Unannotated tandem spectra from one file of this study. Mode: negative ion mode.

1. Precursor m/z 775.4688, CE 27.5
major (> 40 %): 96.9589 96.9683
moderate (10–40 %): 78.9577
minor (≤ 10 %): 98.0235

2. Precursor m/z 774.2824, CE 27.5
major (> 40 %): 59.0125
moderate (10–40 %): 71.0125 73.0282 89.0231 101.0232 307.1035
minor (≤ 10 %): 113.0232 119.0338 161.0446 163.0602

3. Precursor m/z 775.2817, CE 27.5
major (> 40 %): 59.0125 71.0125 89.0231 101.0232 165.0184 223.0454 369.1339
moderate (10–40 %): 119.0339 195.0655 225.0765

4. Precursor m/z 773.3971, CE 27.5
major (> 40 %): 89.0232 729.4065
moderate (10–40 %): 59.0125 71.0125 150.0677 391.2854 730.4106
minor (≤ 10 %): 61.9870 163.0756 179.1069

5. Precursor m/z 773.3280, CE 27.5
major (> 40 %): 96.9589
moderate (10–40 %): 78.9577 96.9680

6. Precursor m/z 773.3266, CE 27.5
major (> 40 %): 96.9589
moderate (10–40 %): 78.9577 96.9680

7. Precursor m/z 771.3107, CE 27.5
major (> 40 %): 116.9274
moderate (10–40 %): 99.9246
minor (≤ 10 %): 73.0282 117.0182 117.9275

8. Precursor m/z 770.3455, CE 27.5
major (> 40 %): 61.9870

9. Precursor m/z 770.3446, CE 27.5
major (> 40 %): 61.9870

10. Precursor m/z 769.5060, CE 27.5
major (> 40 %): 72.9917 88.9867 677.4963
moderate (10–40 %): 61.9870 83.0489 225.1602 675.4800 676.4850 678.4990 691.4753

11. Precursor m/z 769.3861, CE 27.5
major (> 40 %): 521.3329 563.3432
moderate (10–40 %): 59.0125 71.0125 179.0553 359.2798 503.3225 545.3328 564.3472
minor (≤ 10 %): 101.0232

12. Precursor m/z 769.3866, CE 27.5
major (> 40 %): 59.0125 521.3329
moderate (10–40 %): 71.0126 359.2802 503.3221 522.3362
minor (≤ 10 %): 61.9871 85.0283 101.0232 563.3428

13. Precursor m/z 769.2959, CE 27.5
major (> 40 %): 61.9870 79.9560 80.9639 769.2958
moderate (10–40 %): 59.0125 71.0125 94.9796 164.9854 225.0069 595.2786

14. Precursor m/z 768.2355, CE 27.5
major (> 40 %): 59.0125
moderate (10–40 %): 71.0125 73.0282 83.0126 101.0233 113.0234 146.0603 161.0446
minor (≤ 10 %): 89.0234 290.1034

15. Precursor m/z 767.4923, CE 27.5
major (> 40 %): 88.9868
moderate (10–40 %): 60.9918
minor (≤ 10 %): 88.0028 89.0232

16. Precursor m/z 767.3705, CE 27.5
major (> 40 %): 59.0125 519.3168 561.3273
moderate (10–40 %): 61.9870 71.0125 101.0231 339.2537 357.2645 501.3067 543.3162

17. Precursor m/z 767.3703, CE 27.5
major (> 40 %): 59.0125 519.3168 561.3271
moderate (10–40 %): 71.0125 179.0550 339.2537 357.2642 501.3066 543.3170 562.3309

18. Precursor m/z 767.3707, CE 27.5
major (> 40 %): 88.9868
moderate (10–40 %): 60.9918 89.0231

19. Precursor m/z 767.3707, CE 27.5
major (> 40 %): 519.3172 561.3275
moderate (10–40 %): 59.0125 71.0125 179.0553 357.2645 501.3069 543.3173 562.3311
minor (≤ 10 %): 161.0446

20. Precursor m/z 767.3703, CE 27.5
major (> 40 %): 519.3172
moderate (10–40 %): 59.0125 357.2645 520.3205
minor (≤ 10 %): 71.0125 101.0232 327.2541 339.2535 501.3064 561.3272

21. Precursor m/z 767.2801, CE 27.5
major (> 40 %): 61.9870 79.9560 80.9639 767.2786
moderate (10–40 %): 71.0126 94.9796 164.9855 225.0067 593.2635
minor (≤ 10 %): 59.0125

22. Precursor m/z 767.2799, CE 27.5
major (> 40 %): 61.9870 79.9560 80.9638 767.2792
moderate (10–40 %): 59.0125 71.0124 94.9795 164.9852 225.0070 593.2631

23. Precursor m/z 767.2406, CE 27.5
major (> 40 %): 59.0125 71.0125 89.0232 309.0767 324.1000 339.1235
moderate (10–40 %): 101.0232 113.0233 179.0553 281.0817

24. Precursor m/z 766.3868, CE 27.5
major (> 40 %): 61.9870

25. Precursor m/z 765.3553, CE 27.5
major (> 40 %): 517.3015 559.3121
moderate (10–40 %): 59.0125 71.0125 179.0551 337.2382 355.2485 499.2911 541.3016 560.3152

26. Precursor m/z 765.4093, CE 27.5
major (> 40 %): 80.9638 765.4089
moderate (10–40 %): 94.9796 225.0064
minor (≤ 10 %): 71.0125 78.9844 79.9560 148.9900 152.9851 164.9856

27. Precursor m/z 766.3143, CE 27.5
major (> 40 %): 61.9870
minor (≤ 10 %): 59.0124 71.0125 293.2128 585.2909 607.2771 637.2834 667.2941

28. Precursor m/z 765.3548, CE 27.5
major (> 40 %): 88.9867
moderate (10–40 %): 60.9917 89.0231
minor (≤ 10 %): 88.0027

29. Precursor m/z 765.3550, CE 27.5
major (> 40 %): 59.0125 289.1809 307.1914 397.1345 415.1454
moderate (10–40 %): 61.9870 71.0125 89.0231 101.0230 209.1182

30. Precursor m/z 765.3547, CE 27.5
major (> 40 %): 59.0125 289.1805 307.1910 397.1345 415.1455
moderate (10–40 %): 61.9870 71.0125 89.0231 101.0231 209.1176

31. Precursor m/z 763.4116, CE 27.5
major (> 40 %): 305.2483 397.1345
moderate (10–40 %): 59.0125 71.0125 89.0231 101.0232 235.0823 415.1453
minor (≤ 10 %): 113.0231 125.0233

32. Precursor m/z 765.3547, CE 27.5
major (> 40 %): 88.9868
moderate (10–40 %): 60.9917 89.0231
minor (≤ 10 %): 88.0028

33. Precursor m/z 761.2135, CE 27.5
major (> 40 %): 59.0125 71.0126 73.0282 121.0285
moderate (10–40 %): 83.0125 93.0335 101.0232 113.0233 139.0390 161.0448

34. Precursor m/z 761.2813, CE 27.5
major (> 40 %): 255.0660 270.0896 271.0969 301.1079
moderate (10–40 %): 225.0552 240.0422 240.0788 241.0496 256.0723
minor (≤ 10 %): 302.1113

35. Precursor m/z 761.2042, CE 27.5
major (> 40 %): 59.0125 230.0665
moderate (10–40 %): 68.0128 71.0125 110.0236 147.0441 161.0446 203.0555 276.0877
minor (≤ 10 %): 101.0232

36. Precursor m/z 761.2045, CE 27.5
major (> 40 %): 59.0125
moderate (10–40 %): 147.0442 276.0878
minor (≤ 10 %): 71.0125 85.0284 101.0232 158.0600 161.0450 189.0551 336.1084

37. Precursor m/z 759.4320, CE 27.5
major (> 40 %): 75.0074 135.0289 291.1964 309.2076 663.3902
moderate (10–40 %): 72.9918 142.9976 174.0163 331.1930 345.2065

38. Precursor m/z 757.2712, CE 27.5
major (> 40 %): 59.0125 241.0503 256.0739 271.0974 301.1081
moderate (10–40 %): 71.0126 73.0282 101.0232 225.0552 240.0787

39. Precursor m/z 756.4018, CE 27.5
major (> 40 %): 61.9870

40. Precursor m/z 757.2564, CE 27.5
major (> 40 %): 119.0492 163.0392
moderate (10–40 %): 325.0929
minor (≤ 10 %): 120.0525 164.0427

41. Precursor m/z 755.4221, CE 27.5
major (> 40 %): 183.1381 755.4208
moderate (10–40 %): 59.0125 61.9870 197.1173 199.1335 209.1176 227.1285 291.1956 309.2074

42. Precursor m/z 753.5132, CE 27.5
major (> 40 %): 75.0075
moderate (10–40 %): 693.4914
minor (≤ 10 %): 61.9870 83.0490 677.4967

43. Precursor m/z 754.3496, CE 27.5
major (> 40 %): 61.9870

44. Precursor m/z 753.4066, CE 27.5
major (> 40 %): 71.0125 591.3534 753.4063
moderate (10–40 %): 59.0125 73.0282 83.0126 85.0282 89.0231 101.0232 113.0232

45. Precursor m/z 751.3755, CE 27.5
major (> 40 %): 61.9870 293.2121
moderate (10–40 %): 59.0125 70.0378 71.0126 89.0232 101.0232 294.2152 397.1348 415.1466

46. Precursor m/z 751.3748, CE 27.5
major (> 40 %): 75.0074
minor (≤ 10 %): 72.9918 277.2173 397.1343

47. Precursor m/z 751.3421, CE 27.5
major (> 40 %): 96.9588
moderate (10–40 %): 78.9577 96.9680

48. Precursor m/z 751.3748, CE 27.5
major (> 40 %): 75.0074
minor (≤ 10 %): 277.2172 397.1346

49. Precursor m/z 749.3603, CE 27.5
major (> 40 %): 291.1966 397.1346
moderate (10–40 %): 59.0125 61.9870 71.0125 89.0230 101.0232 273.1858 415.1458 689.3382

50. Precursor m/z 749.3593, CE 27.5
major (> 40 %): 291.1964 397.1346
moderate (10–40 %): 59.0125 61.9870 71.0125 89.0231 101.0232 165.1276 415.1457
minor (≤ 10 %): 247.2062

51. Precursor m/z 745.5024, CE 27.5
major (> 40 %): 152.1379 173.8718 185.1606 245.9081 275.8366 312.7013 327.2434 480.6859 589.8713 745.4979

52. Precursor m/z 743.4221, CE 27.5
major (> 40 %): 150.0677 179.1070 495.3691
moderate (10–40 %): 59.0125 163.0755 164.0836 477.3589 494.3609 496.3725 639.4105

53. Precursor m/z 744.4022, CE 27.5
major (> 40 %): 61.9870

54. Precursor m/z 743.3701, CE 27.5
major (> 40 %): 88.9867
moderate (10–40 %): 60.9917 89.0231
minor (≤ 10 %): 61.9870 88.0028

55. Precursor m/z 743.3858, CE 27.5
major (> 40 %): 699.3957
moderate (10–40 %): 136.0520 165.0912 449.3267 495.3317 700.3979
minor (≤ 10 %): 59.0125 61.9870 149.0602 164.0832

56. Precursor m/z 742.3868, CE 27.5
major (> 40 %): 61.9870

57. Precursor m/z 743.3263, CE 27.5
major (> 40 %): 59.0125 309.2069 743.3228
moderate (10–40 %): 61.9870 71.0125 150.0679 291.1967 397.1349 415.1449 495.3696

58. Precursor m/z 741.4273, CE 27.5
major (> 40 %): 59.0125 283.2640 397.1346
moderate (10–40 %): 71.0125 78.9577 89.0231 101.0232 152.9945 295.2277 415.1447

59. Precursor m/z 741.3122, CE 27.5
major (> 40 %): 298.0481 741.3120
moderate (10–40 %): 59.0124 133.0285 297.0404 313.0354 323.0567 379.0443 621.2700 651.2813

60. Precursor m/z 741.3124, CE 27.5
major (> 40 %): 621.2694 741.3107
moderate (10–40 %): 59.0125 61.9871 133.0285 297.0399 298.0481 311.0550 314.0382 651.2806

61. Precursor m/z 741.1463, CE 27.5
major (> 40 %): 121.0285 165.0185
minor (≤ 10 %): 122.0319 357.0611 741.1457

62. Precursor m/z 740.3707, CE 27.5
major (> 40 %): 61.9870

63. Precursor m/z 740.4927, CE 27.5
major (> 40 %): 61.9870

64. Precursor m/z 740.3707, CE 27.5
major (> 40 %): 61.9870

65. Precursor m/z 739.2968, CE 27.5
major (> 40 %): 298.0480 619.2545 739.2966
moderate (10–40 %): 133.0285 297.0400 323.0560 379.0445 649.2648 721.2858
minor (≤ 10 %): 409.0543

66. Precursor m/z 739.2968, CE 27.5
major (> 40 %): 327.0509 357.0616
moderate (10–40 %): 133.0285 297.0406 298.0472 299.0561 339.0513 739.2963
minor (≤ 10 %): 285.0403 311.0562

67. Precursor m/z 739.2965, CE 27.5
major (> 40 %): 327.0506 447.0926
moderate (10–40 %): 61.9869 285.0401 297.0405 298.0477 313.0351 357.0610 446.0846 739.2954

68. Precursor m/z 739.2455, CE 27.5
major (> 40 %): 59.0125 73.0282
moderate (10–40 %): 71.0125 83.0126 101.0232 113.0232 161.0446
minor (≤ 10 %): 89.0232 131.0340 149.0446

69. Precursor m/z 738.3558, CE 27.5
major (> 40 %): 61.9870

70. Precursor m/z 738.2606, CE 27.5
major (> 40 %): 164.0707 206.0816
moderate (10–40 %): 58.0285 147.0442
minor (≤ 10 %): 70.0285 72.0077 91.0538 207.0847

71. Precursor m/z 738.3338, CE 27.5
major (> 40 %): 59.0125 61.9870
moderate (10–40 %): 631.3481
minor (≤ 10 %): 71.0125 85.0282 571.3283 632.3491

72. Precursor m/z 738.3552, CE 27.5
major (> 40 %): 61.9870

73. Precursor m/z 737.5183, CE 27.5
major (> 40 %): 677.4965
moderate (10–40 %): 59.0125 83.0489 225.1603 678.4993
minor (≤ 10 %): 81.0333 451.3284

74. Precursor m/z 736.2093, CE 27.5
major (> 40 %): 59.0125
moderate (10–40 %): 147.0441 276.0869
minor (≤ 10 %): 71.0126 85.0282 101.0229 158.0598 161.0450 336.1101

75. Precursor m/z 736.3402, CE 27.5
major (> 40 %): 61.9870

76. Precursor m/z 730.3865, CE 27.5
major (> 40 %): 61.9870

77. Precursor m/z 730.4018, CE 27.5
major (> 40 %): 61.9870

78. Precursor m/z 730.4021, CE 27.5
major (> 40 %): 61.9870

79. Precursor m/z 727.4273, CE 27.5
major (> 40 %): 171.1017 277.2172
moderate (10–40 %): 59.0125
minor (≤ 10 %): 172.1050 253.0926 278.2208

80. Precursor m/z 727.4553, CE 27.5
major (> 40 %): 78.9578 152.9950 279.2328
moderate (10–40 %): 311.2227 415.2233 447.2173 727.4572
minor (≤ 10 %): 96.9685 293.2137 295.2289

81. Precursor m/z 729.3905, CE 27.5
major (> 40 %): 75.0074
minor (≤ 10 %): 255.2326 397.1349

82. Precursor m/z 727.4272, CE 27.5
major (> 40 %): 171.1017 277.2171
moderate (10–40 %): 59.0125
minor (≤ 10 %): 172.1052 235.0816 253.0924 278.2204

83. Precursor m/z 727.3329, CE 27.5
major (> 40 %): 273.0767 435.1293
moderate (10–40 %): 107.0490 121.0284 122.0363 229.0865
minor (≤ 10 %): 61.9870 274.0800 436.1330

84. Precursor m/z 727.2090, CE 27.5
major (> 40 %): 59.0125
moderate (10–40 %): 71.0126 73.0282 83.0124 101.0233 113.0235 161.0447
minor (≤ 10 %): 149.0445 221.0656 327.1080

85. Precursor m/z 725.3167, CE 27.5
major (> 40 %): 605.2751 725.3160
moderate (10–40 %): 59.0125 282.0525 635.2841
minor (≤ 10 %): 61.9869 117.0334 309.0779 337.0705 606.2762

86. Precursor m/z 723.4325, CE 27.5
major (> 40 %): 183.1382 277.2170 723.4324
moderate (10–40 %): 227.1284
minor (≤ 10 %): 59.0125 71.0124 165.1278 209.1178 253.0926 445.2066

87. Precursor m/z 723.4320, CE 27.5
major (> 40 %): 183.1381 277.2169 723.4324
moderate (10–40 %): 59.0125
minor (≤ 10 %): 71.0125 101.0230 165.1276 184.1416 227.1277 253.0924

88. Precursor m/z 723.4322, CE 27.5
major (> 40 %): 183.1383 277.2171 723.4324
moderate (10–40 %): 209.1176
minor (≤ 10 %): 59.0125 71.0126 165.1272 227.1283 253.0926 278.2210

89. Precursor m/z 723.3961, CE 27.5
major (> 40 %): 59.0125
minor (≤ 10 %): 282.0531 603.2605

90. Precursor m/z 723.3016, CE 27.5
major (> 40 %): 603.2595 723.3016
moderate (10–40 %): 283.0607 295.0609 296.0685 323.0558 328.0584 356.0534 633.2701
minor (≤ 10 %): 604.2625

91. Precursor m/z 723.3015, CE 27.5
major (> 40 %): 311.0559 723.3013
moderate (10–40 %): 133.0283 312.0633 339.0506 369.0612 619.2549 649.2649 705.2910
minor (≤ 10 %): 298.0474

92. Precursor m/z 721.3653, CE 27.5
major (> 40 %): 291.1966 323.2226 397.1350
moderate (10–40 %): 59.0125 61.9870 71.0125 89.0232 101.0232 415.1455
minor (≤ 10 %): 324.2263

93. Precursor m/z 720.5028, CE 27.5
major (> 40 %): 677.4971
moderate (10–40 %): 83.0491 225.1599 678.5004
minor (≤ 10 %): 81.0334 241.0502 257.0775 271.0976 451.3282 720.4988

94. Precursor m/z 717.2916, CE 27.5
major (> 40 %): 657.2702 669.2703 681.2692
moderate (10–40 %): 295.0972 313.1081 658.2744 670.2737 682.2731
minor (≤ 10 %): 255.0664 327.1242

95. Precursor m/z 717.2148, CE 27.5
major (> 40 %): 59.0125 230.0665
moderate (10–40 %): 68.0129 71.0125 110.0236 147.0442 161.0447 203.0552 276.0876
minor (≤ 10 %): 101.0231

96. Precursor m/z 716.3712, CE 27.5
major (> 40 %): 61.9870

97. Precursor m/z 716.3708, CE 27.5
major (> 40 %): 61.9870

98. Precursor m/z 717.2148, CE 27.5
major (> 40 %): 59.0125 230.0667
moderate (10–40 %): 68.0128 71.0125 110.0237 147.0442 161.0447 203.0557 276.0877
minor (≤ 10 %): 85.0283

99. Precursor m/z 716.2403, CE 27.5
major (> 40 %): 59.0125
moderate (10–40 %): 68.0127 71.0125 147.0442 150.0313 165.0547 230.0664 329.1396 477.1914 525.2118

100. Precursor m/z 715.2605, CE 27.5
major (> 40 %): 241.0503 256.0738 271.0974 301.1080
moderate (10–40 %): 213.0551 225.0551 240.0787 255.0660 270.0896 715.2613

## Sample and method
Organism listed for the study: Passiflora edulis
Instrument: Q Exactive
Data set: Reference metabolome of Passiflora edulis, several tissues, redundant spectra removed
